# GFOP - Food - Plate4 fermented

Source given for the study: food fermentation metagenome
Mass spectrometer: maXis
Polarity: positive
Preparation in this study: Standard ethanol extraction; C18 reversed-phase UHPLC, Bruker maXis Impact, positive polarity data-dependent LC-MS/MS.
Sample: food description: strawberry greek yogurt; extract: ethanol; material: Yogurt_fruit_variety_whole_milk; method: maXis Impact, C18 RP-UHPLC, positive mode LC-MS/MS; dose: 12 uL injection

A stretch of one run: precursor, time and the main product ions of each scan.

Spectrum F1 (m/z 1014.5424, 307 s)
mz	Abundance
120.0819	7
136.0774	7
169.1351	5
187.1469	6
197.1332	5
244.1321	29
245.1349	7
292.1336	5
341.1861	100
342.1880	17
395.2353	6
526.2744	6
673.3486	5
730.9625	5

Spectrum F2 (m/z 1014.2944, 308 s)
mz	Abundance
120.0833	15
136.0802	7
169.1330	6
187.1484	8
197.1306	7
231.1741	8
244.1321	30
245.1354	9
341.1881	100
342.1924	14
367.2386	9
421.1775	7
488.2563	7
730.9574	9

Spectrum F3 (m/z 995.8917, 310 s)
mz	Abundance
227.1060	20
296.2009	18
326.1776	31
340.1662	38
342.1873	28
453.2552	49
583.3337	56
584.3353	22
635.3622	22
638.3660	24
653.3726	100
654.3754	31
834.4841	23
933.5575	22

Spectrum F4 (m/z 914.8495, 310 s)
mz	Abundance
227.1061	89
249.1312	22
326.1769	40
340.1679	38
342.1871	31
453.2521	55
455.2702	43
475.2274	100
583.3322	96
584.3367	37
638.3610	41
653.3712	91
654.3762	35
809.4309	22

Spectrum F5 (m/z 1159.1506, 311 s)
mz	Abundance
227.1046	29
249.1306	11
326.1747	30
455.2729	8
475.2297	100
476.2317	15
583.3315	32
584.3342	13
603.2952	11
638.3670	11
865.5032	9
1032.6213	10
1057.5536	55
1058.5535	35

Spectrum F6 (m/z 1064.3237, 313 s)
mz	Abundance
120.0841	6
173.1310	12
201.1282	7
244.1325	30
245.1344	6
302.1741	5
341.1876	100
342.1907	21
343.1911	4
395.2331	4
397.2507	5
488.2591	4
526.2747	5
673.3497	3

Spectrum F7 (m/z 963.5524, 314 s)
mz	Abundance
86.0987	39
136.0785	90
169.1359	58
183.1510	41
197.1311	53
231.1752	100
258.1124	39
292.1334	43
299.2122	55
441.3129	47
798.4354	45
871.9709	51
928.5088	54
929.0108	60

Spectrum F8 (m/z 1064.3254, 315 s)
mz	Abundance
120.0836	8
173.1344	9
201.1258	9
244.1320	29
245.1231	9
284.1643	5
296.2017	5
302.1751	9
341.1879	100
342.1903	22
395.2408	6
488.2580	8
526.2771	6
583.3279	5

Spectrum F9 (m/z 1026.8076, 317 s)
mz	Abundance
120.0826	16
136.0768	24
173.1309	46
201.1266	100
202.1271	16
226.1216	22
227.1090	24
296.2021	17
300.1961	96
301.1983	22
326.1749	19
463.2625	19
475.2311	25
583.3315	17

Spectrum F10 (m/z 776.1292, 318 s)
mz	Abundance
86.0982	35
120.0828	17
136.0776	19
183.1518	18
191.1216	41
211.1484	15
219.1166	89
231.1737	58
292.1317	20
332.2018	100
333.2049	23
421.1768	14
445.2885	31
711.3998	14

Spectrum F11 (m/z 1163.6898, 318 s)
mz	Abundance
219.1162	32
332.2019	100
333.2047	20
421.1763	13
441.3138	37
445.2886	54
446.2891	14
608.3528	31
736.4144	21
865.4583	59
866.4626	26
1151.7122	27
1152.7120	17
1163.6902	100

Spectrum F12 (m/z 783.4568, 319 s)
mz	Abundance
86.0987	32
120.0830	30
136.0772	20
183.1519	14
191.1210	64
211.1494	15
219.1155	100
220.1192	19
231.1745	61
292.1302	14
332.2014	99
333.2060	25
445.2863	23
608.3566	14
